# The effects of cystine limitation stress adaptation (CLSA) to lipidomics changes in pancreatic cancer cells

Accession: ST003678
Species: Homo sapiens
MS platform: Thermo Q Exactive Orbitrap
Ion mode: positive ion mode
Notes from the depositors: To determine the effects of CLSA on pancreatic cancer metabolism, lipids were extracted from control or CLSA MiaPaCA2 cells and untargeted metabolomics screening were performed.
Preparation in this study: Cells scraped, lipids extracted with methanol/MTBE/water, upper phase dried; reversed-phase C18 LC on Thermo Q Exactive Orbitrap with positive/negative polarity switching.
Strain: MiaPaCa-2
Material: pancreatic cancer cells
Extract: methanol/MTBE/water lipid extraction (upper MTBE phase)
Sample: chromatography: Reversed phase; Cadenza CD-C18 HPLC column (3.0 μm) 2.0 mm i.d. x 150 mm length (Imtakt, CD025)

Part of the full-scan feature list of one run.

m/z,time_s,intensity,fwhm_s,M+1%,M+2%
292.2116,706,3.5e5,40,-,-
420.2591,708,2.9e6,320,24,-
376.2329,708,2.9e6,319,24,-
320.2066,708,2.0e6,322,22,-
332.2067,708,1.7e6,319,-,-
506.3327,708,1.2e6,314,-,-
448.2542,708,9.6e5,36,-,-
350.1808,708,9.3e5,22,-,-
404.2278,708,9.3e5,29,-,-
492.2804,708,8.5e5,50,-,-
471.2202,708,6.9e5,16,-,-
402.3576,708,6.6e5,13,-,-
524.3073,708,6.5e5,15,-,-
330.1909,708,6.5e5,52,-,-
508.2758,708,6.5e5,22,-,-
550.3225,708,6.3e5,33,-,-
422.2383,708,6.0e5,22,-,-
506.2961,708,5.8e5,55,-,-
552.3376,708,5.7e5,48,-,-
459.2201,708,4.7e5,11,-,-
255.1225,708,4.4e5,25,-,-
338.2171,708,4.3e5,31,-,-
480.2802,708,4.0e5,35,-,-
357.1519,708,4.0e5,14,-,-
566.3169,708,3.7e5,53,-,-
450.2334,708,3.4e5,31,-,-
397.2714,711,4.0e6,11,23,-
278.1597,711,3.2e6,19,-,-
336.2014,711,2.4e6,31,15,-
392.2278,711,2.3e6,53,22,-
341.3047,711,2.2e6,11,-,-
436.2541,711,2.2e6,74,-,-
452.2491,711,1.9e6,22,38,-
408.2227,711,1.8e6,26,-,-
380.2279,711,1.7e6,48,23,-
266.1596,711,1.3e6,46,-,-
494.2961,711,1.1e6,258,20,-
335.1893,711,1.1e6,27,15,-
450.3064,711,1.0e6,129,-,-
364.1962,711,1.0e6,62,-,-
413.1782,711,1.0e6,16,-,-
405.3001,711,9.7e5,19,-,-
482.2597,711,9.7e5,16,-,-
510.2910,711,9.5e5,19,-,-
352.1965,711,9.0e5,19,-,-
396.2228,711,9.0e5,16,-,-
410.2386,711,8.2e5,16,-,-
350.2172,711,8.2e5,51,-,-
466.2645,711,8.2e5,19,-,-
280.1754,711,7.8e5,73,-,-
324.2014,711,7.2e5,19,-,-
271.1538,711,6.7e5,46,-,-
526.2857,711,6.4e5,23,-,-
369.1520,711,6.3e5,14,-,-
339.1414,711,6.1e5,26,-,-
332.1702,711,6.0e5,66,-,-
364.2568,711,5.6e5,49,-,-
306.1546,711,5.5e5,21,-,-
346.1859,711,5.5e5,54,-,-
264.1440,711,4.8e5,30,-,-
291.1631,711,4.7e5,34,-,-
294.1545,711,4.7e5,19,-,-
394.2070,711,4.6e5,28,-,-
298.3103,714,1.9e6,11,-,-
460.4359,714,1.6e6,16,-,-
450.2699,714,1.3e6,62,29,-
449.2838,714,1.2e6,8,-,-
406.2435,714,1.1e6,315,-,-
379.2157,714,1.0e6,320,20,-
183.1016,714,8.6e5,243,-,-
434.2385,714,8.5e5,71,-,-
487.2153,714,7.9e5,11,-,-
374.2173,714,7.5e5,235,-,-
415.1939,714,6.8e5,14,-,-
320.1702,714,6.8e5,54,-,-
276.1441,714,6.1e5,86,-,-
520.3117,714,5.9e5,59,-,-
365.2362,714,5.8e5,47,-,-
338.1808,714,5.6e5,23,-,-
594.3843,714,4.9e5,58,-,-
454.2645,714,4.5e5,38,-,-
316.2845,714,4.4e5,60,-,-
438.2336,714,4.4e5,26,-,-
420.2224,714,4.4e5,43,-,-
406.2069,714,4.2e5,25,-,-
262.1284,714,3.7e5,38,-,-
308.2066,716,1.1e6,118,-,-
418.2434,716,1.0e6,317,-,-
508.3119,716,8.3e5,136,-,-
438.2697,716,6.2e5,47,-,-
319.1945,716,5.8e5,156,-,-
426.4303,716,5.3e5,11,-,-
397.1832,716,5.3e5,19,-,-
295.1152,716,4.3e5,34,-,-
441.2094,716,4.2e5,37,-,-
308.1702,716,4.1e5,55,-,-
444.3319,716,3.9e5,86,-,-
582.3486,716,3.3e5,27,-,-
564.3019,716,3.2e5,16,-,-
476.3220,719,1.9e6,317,-,-
304.2117,719,1.8e6,136,-,-
274.2012,719,1.5e6,283,-,-
302.2325,719,1.4e6,136,-,-
536.3432,719,1.4e6,136,-,-
490.3378,719,7.9e5,146,-,-
360.2015,719,7.5e5,220,-,-
435.2784,719,7.0e5,102,-,-
478.3376,719,6.0e5,69,-,-
286.1649,719,4.3e5,27,-,-
383.1674,719,3.9e5,38,-,-
142.1590,719,3.6e5,25,-,-
386.3262,719,3.3e5,42,-,-
492.3169,722,1.8e6,260,-,-
388.2330,722,7.3e5,281,-,-
344.2066,722,6.7e5,103,-,-
344.2794,722,4.8e5,52,-,-
592.3691,722,4.8e5,18,-,-
424.2903,722,4.2e5,44,-,-
510.3274,722,3.6e5,68,-,-
332.2793,722,3.4e5,67,-,-
179.1066,722,3.3e5,59,-,-
404.2642,725,3.5e6,319,26,-
402.2850,725,3.2e6,319,-,-
348.2379,725,2.7e6,317,-,-
363.2209,725,7.4e5,63,-,-
548.3430,725,5.8e5,82,-,-
216.1594,725,5.1e5,13,-,-
347.2257,725,4.8e5,67,-,-
258.2063,725,4.3e5,49,-,-
496.3115,725,3.5e5,30,-,-
448.2905,727,3.2e6,317,-,-
688.4930,727,1.1e6,10,-,-
404.3007,727,1.0e6,138,-,-
439.4620,727,8.5e5,17,-,-
244.2271,727,7.0e5,260,-,-
393.2674,727,5.4e5,60,-,-
388.3056,727,4.7e5,107,-,-
422.3112,727,4.3e5,70,-,-
234.1700,727,3.2e5,30,-,-
388.2693,730,2.8e6,317,-,-
434.2748,730,2.8e6,317,-,-
358.2586,730,1.7e6,140,-,-
338.3415,730,1.3e6,21,25,-
402.2486,730,1.1e6,317,-,-
416.2642,730,1.1e6,317,-,-
425.4465,730,5.3e5,12,-,-
152.0706,730,5.2e5,62,-,-
181.1223,730,5.1e5,68,-,-
155.1066,730,4.6e5,49,-,-
186.1125,730,3.8e5,21,-,-
246.1336,732,9.0e5,320,-,-
446.2751,732,8.8e5,314,-,-
168.1383,732,4.0e5,34,-,-
358.2949,732,3.7e5,47,-,-
507.3360,732,3.3e5,23,-,-
209.1172,734,3.3e5,29,-,-
305.2151,734,3.3e5,83,-,-
262.2013,737,3.5e5,33,-,-
534.3636,738,5.2e5,73,-,-
314.2688,738,5.0e5,64,-,-
560.3791,738,3.8e5,40,-,-
306.2274,740,5.4e5,80,-,-
158.1539,740,4.6e5,16,-,-
474.3426,740,3.6e5,19,-,-
243.1227,740,3.4e5,23,-,-
488.2855,740,3.3e5,65,-,-
546.3634,743,4.3e5,26,-,-
273.1695,743,4.0e5,53,-,-
195.1380,743,3.7e5,14,-,-
491.3407,743,3.3e5,9,-,-
209.1536,744,3.5e5,57,-,-
536.3070,744,3.3e5,21,-,-
486.3062,744,3.3e5,79,-,-
322.2223,746,1.0e6,317,-,-
336.2378,746,9.1e5,129,-,-
369.3054,746,8.6e5,10,46,-
737.6029,746,4.8e5,8,-,-
428.3007,746,3.8e5,39,-,-
374.2900,749,1.2e6,320,13,-
188.1282,749,8.2e5,193,-,-
264.1805,749,5.0e5,118,-,-
248.1856,749,4.5e5,19,-,-
767.4071,749,4.4e5,10,-,-
360.3106,749,3.4e5,35,-,-
464.3225,750,1.6e6,138,-,-
289.2203,750,3.9e5,27,-,-
300.2533,750,3.6e5,22,-,-
536.4076,752,2.4e6,13,23,-
403.3571,752,1.7e6,9,-,-
504.4775,752,1.6e6,9,-,-
462.4305,752,7.7e5,9,-,-
476.4466,752,4.9e5,9,-,-
490.4619,752,4.3e5,11,-,-
578.3534,752,3.3e5,92,-,-
444.2956,754,1.0e6,314,-,-
360.2743,754,9.8e5,317,-,-
328.2481,754,8.5e5,271,-,-
218.1387,757,7.6e5,106,-,-
505.3564,757,4.2e5,18,-,-
304.2482,759,6.4e5,203,-,-
